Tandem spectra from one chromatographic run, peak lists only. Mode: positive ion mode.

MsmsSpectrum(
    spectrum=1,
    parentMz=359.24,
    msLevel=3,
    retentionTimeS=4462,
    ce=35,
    peaks=[(105.06, 51), (107.04, 6), (116.93, 61), (119.00, 43), (121.00, 5), (127.96, 24), (129.11, 39), (131.01, 73), (132.97, 57), (137.08, 6), (145.16, 62), (149.30, 14), (157.15, 58), (159.04, 24), (169.20, 62), (170.93, 12), (175.09, 35), (179.18, 14), (185.14, 46), (197.28, 49), (199.17, 38), (200.98, 40), (210.05, 7), (211.17, 45), (225.22, 55), (227.45, 19), (239.50, 36), (267.30, 100), (285.18, 28)]
)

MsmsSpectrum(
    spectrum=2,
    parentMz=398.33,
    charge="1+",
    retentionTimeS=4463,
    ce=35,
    peaks=[(153.10, 4), (156.96, 9), (162.89, 7), (167.12, 4), (181.15, 4), (184.96, 4), (219.20, 44), (227.04, 4), (237.20, 49), (241.17, 9), (255.15, 23), (269.11, 13), (283.10, 21), (297.11, 6), (339.26, 100)]
)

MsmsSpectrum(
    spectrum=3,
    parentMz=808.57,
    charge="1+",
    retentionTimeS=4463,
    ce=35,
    peaks=[(650.53, 35), (690.50, 38), (754.60, 6), (772.58, 34), (790.54, 100)]
)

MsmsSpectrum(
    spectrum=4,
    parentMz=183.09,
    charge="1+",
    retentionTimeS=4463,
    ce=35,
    peaks=[(128.93, 10), (146.86, 53), (164.98, 100)]
)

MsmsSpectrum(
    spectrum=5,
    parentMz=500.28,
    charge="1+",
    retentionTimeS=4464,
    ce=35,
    peaks=[(359.23, 100), (482.32, 6)]
)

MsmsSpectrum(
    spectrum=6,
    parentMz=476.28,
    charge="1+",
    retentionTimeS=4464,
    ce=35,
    peaks=[(335.30, 100), (458.37, 7)]
)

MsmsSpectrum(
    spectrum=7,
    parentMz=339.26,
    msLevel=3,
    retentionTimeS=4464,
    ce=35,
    peaks=[(157.09, 61), (163.23, 44), (164.37, 19), (166.97, 13), (219.19, 91), (227.08, 15), (237.36, 44), (241.24, 14), (255.06, 85), (269.18, 100), (283.22, 37)]
)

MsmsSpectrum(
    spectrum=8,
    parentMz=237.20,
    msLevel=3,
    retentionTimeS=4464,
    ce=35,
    peaks=[(83.06, 27), (109.27, 35), (134.97, 30), (137.04, 9), (139.11, 19), (153.13, 8), (163.11, 29), (179.45, 12), (195.10, 8), (219.24, 100)]
)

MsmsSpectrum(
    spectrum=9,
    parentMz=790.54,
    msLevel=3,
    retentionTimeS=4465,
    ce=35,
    peaks=[(285.46, 5), (423.46, 9), (650.30, 13), (690.41, 4), (744.20, 4), (754.63, 15), (772.48, 100), (773.10, 5)]
)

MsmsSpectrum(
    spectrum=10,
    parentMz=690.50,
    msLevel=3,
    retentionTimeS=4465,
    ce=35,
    peaks=[(394.89, 100), (493.68, 94), (496.51, 96)]
)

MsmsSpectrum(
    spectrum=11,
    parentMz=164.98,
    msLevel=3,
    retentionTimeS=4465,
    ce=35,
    peaks=[(68.91, 4), (128.97, 23), (146.86, 100)]
)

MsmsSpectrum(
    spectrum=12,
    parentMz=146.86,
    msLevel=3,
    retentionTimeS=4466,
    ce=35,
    peaks=[(57.45, 21), (69.02, 100), (82.87, 24), (128.94, 32)]
)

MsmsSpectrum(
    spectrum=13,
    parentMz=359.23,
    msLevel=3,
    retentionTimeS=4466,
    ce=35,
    peaks=[(105.02, 12), (116.87, 7), (121.20, 10), (122.78, 4), (129.20, 11), (131.02, 20), (133.09, 26), (134.98, 16), (139.05, 6), (142.96, 14), (145.07, 18), (147.11, 31), (156.91, 29), (159.13, 37), (163.21, 6), (167.46, 5), (169.22, 6), (170.92, 15), (172.96, 19), (175.05, 6), (183.00, 16), (185.00, 22), (187.19, 12), (196.98, 26), (199.04, 45), (201.24, 100), (211.37, 29), (213.25, 5), (225.23, 17), (227.54, 18), (239.24, 7), (241.56, 5), (243.24, 7), (261.12, 5), (267.25, 85), (285.53, 12)]
)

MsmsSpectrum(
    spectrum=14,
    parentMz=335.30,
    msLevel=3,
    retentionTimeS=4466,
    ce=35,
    peaks=[(95.17, 13), (104.95, 7), (107.11, 18), (108.93, 38), (116.98, 48), (119.11, 86), (123.02, 35), (125.15, 5), (131.16, 31), (133.09, 33), (135.10, 58), (139.06, 15), (144.89, 15), (147.13, 29), (149.06, 75), (158.99, 21), (161.33, 21), (163.08, 7), (169.05, 15), (173.05, 31), (175.11, 10), (177.15, 38), (178.97, 21), (183.09, 58), (185.20, 8), (187.27, 30), (191.08, 13), (215.02, 23), (219.47, 14), (233.14, 10), (243.22, 56), (247.45, 26), (261.36, 100), (264.99, 22), (317.23, 6)]
)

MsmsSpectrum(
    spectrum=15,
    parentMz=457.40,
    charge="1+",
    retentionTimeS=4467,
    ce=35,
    peaks=[(158.04, 4), (380.35, 22), (398.39, 100)]
)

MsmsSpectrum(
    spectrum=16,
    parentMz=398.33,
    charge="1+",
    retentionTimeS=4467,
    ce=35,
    peaks=[(120.82, 3), (139.06, 5), (144.07, 3), (148.96, 4), (153.21, 5), (157.01, 13), (162.94, 7), (166.74, 4), (167.34, 4), (181.08, 6), (219.31, 51), (227.13, 5), (237.20, 73), (241.04, 17), (255.26, 22), (269.20, 38), (283.29, 28), (297.15, 14), (339.28, 100), (380.61, 6)]
)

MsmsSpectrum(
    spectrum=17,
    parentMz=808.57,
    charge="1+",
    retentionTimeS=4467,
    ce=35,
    peaks=[(261.50, 5), (650.46, 35), (690.56, 74), (705.37, 4), (754.20, 7), (754.85, 8), (772.44, 100), (790.33, 85)]
)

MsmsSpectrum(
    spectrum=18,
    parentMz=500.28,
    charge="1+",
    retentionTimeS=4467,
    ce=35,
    peaks=[(359.28, 100), (482.14, 10)]
)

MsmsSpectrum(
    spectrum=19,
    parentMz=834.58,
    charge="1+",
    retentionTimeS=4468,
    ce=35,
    peaks=[(676.52, 46), (716.51, 51), (780.66, 12), (797.60, 3), (798.62, 39), (816.47, 100)]
)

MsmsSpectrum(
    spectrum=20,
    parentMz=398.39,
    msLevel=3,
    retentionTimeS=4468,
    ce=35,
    peaks=[(157.93, 81), (209.32, 4), (265.29, 6), (282.26, 9), (300.28, 27), (380.48, 100)]
)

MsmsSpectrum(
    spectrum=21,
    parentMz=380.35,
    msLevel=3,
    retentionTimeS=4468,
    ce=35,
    peaks=[(115.91, 100), (173.08, 26), (176.94, 25), (183.25, 21), (240.33, 8), (247.36, 47), (265.34, 43), (299.37, 11), (334.57, 24), (352.29, 43), (362.57, 9)]
)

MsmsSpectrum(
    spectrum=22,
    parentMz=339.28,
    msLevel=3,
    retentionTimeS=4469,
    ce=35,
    peaks=[(108.91, 13), (226.93, 26), (237.26, 34), (241.35, 61), (255.08, 29), (269.30, 100), (283.27, 5), (297.35, 5), (303.09, 21)]
)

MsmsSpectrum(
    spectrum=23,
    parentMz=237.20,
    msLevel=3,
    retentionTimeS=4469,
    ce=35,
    peaks=[(97.19, 37), (125.93, 50), (219.23, 100)]
)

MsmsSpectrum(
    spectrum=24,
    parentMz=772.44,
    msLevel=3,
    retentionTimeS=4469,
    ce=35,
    peaks=[(496.54, 92), (770.68, 100)]
)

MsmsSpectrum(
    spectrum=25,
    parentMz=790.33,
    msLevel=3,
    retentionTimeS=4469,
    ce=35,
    peaks=[(496.64, 4), (730.98, 4), (754.79, 3), (772.55, 100)]
)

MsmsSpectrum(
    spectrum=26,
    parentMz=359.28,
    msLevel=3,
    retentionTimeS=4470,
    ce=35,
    peaks=[(105.12, 5), (106.94, 6), (109.06, 11), (116.74, 38), (119.14, 24), (123.35, 16), (129.05, 21), (130.04, 14), (141.14, 43), (142.90, 20), (145.06, 37), (153.25, 8), (157.06, 18), (159.14, 50), (160.89, 17), (168.08, 5), (169.16, 22), (172.89, 27), (175.16, 9), (179.04, 23), (183.14, 9), (185.33, 59), (187.03, 22), (188.90, 12), (197.22, 35), (199.31, 37), (201.11, 59), (213.04, 25), (224.98, 17), (227.28, 9), (237.34, 13), (239.23, 8), (263.06, 5), (267.32, 100), (269.66, 13), (331.32, 16)]
)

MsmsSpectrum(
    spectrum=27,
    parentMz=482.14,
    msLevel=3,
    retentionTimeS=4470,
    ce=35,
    peaks=[(203.01, 27), (267.47, 56), (328.43, 34), (379.91, 14), (413.44, 88), (430.04, 100), (476.81, 18)]
)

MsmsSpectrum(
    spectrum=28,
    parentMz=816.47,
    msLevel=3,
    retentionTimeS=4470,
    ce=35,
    peaks=[(504.50, 34), (774.44, 22), (797.65, 90), (798.67, 100)]
)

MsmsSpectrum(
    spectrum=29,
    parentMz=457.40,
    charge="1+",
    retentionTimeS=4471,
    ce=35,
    peaks=[(158.05, 4), (380.34, 29), (398.40, 100)]
)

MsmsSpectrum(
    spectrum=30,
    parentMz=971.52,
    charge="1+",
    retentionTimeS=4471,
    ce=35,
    peaks=[(287.31, 18), (516.58, 16), (581.55, 53), (640.13, 8), (644.79, 100), (656.82, 75), (709.38, 25), (788.92, 56), (808.94, 79), (816.44, 31), (825.17, 38), (954.68, 87)]
)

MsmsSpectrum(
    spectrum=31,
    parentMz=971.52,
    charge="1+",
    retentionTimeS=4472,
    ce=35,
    peaks=[(581.57, 8), (673.69, 100), (778.66, 36), (791.38, 21)]
)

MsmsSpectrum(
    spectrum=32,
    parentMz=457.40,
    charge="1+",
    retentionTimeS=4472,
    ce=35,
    peaks=[(158.05, 4), (380.38, 30), (381.43, 10), (398.41, 100), (399.40, 37)]
)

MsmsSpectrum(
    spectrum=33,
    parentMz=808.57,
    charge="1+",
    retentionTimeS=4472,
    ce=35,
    peaks=[(552.67, 3), (650.61, 69), (690.45, 75), (718.52, 3), (748.74, 7), (754.56, 3), (772.54, 60), (790.57, 100)]
)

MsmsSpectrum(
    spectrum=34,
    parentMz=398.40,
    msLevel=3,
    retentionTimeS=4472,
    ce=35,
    peaks=[(116.04, 6), (158.05, 93), (282.32, 18), (300.16, 24), (352.21, 6), (380.44, 100)]
)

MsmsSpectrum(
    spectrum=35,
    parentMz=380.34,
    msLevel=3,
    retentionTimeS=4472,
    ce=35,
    peaks=[(115.97, 58), (158.02, 20), (265.40, 14), (272.02, 5), (282.45, 19), (292.30, 6), (308.09, 5), (334.31, 100), (362.43, 53)]
)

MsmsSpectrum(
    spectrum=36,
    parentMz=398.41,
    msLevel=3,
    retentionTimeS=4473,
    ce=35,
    peaks=[(158.04, 61), (265.19, 4), (282.38, 13), (300.15, 19), (380.41, 100)]
)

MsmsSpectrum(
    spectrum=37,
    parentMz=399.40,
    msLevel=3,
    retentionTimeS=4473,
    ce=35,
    peaks=[(158.01, 52), (159.09, 8), (234.73, 3), (266.00, 3), (282.20, 4), (283.18, 12), (301.21, 27), (353.49, 4), (381.44, 100)]
)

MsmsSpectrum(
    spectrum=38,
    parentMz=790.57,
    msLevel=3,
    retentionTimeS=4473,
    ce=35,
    peaks=[(469.33, 5), (690.46, 8), (772.55, 100)]
)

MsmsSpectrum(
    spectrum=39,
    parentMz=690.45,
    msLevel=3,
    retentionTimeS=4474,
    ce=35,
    peaks=[(434.33, 100)]
)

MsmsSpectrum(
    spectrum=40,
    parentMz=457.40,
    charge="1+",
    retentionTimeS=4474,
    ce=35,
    peaks=[(158.05, 4), (380.33, 27), (398.39, 100)]
)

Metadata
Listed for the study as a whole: food metagenome, blank sample
MS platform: LTQ-FT (Thermo Fisher Scientific)
Sample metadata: organism: food metagenome; food: Pork hum
Study: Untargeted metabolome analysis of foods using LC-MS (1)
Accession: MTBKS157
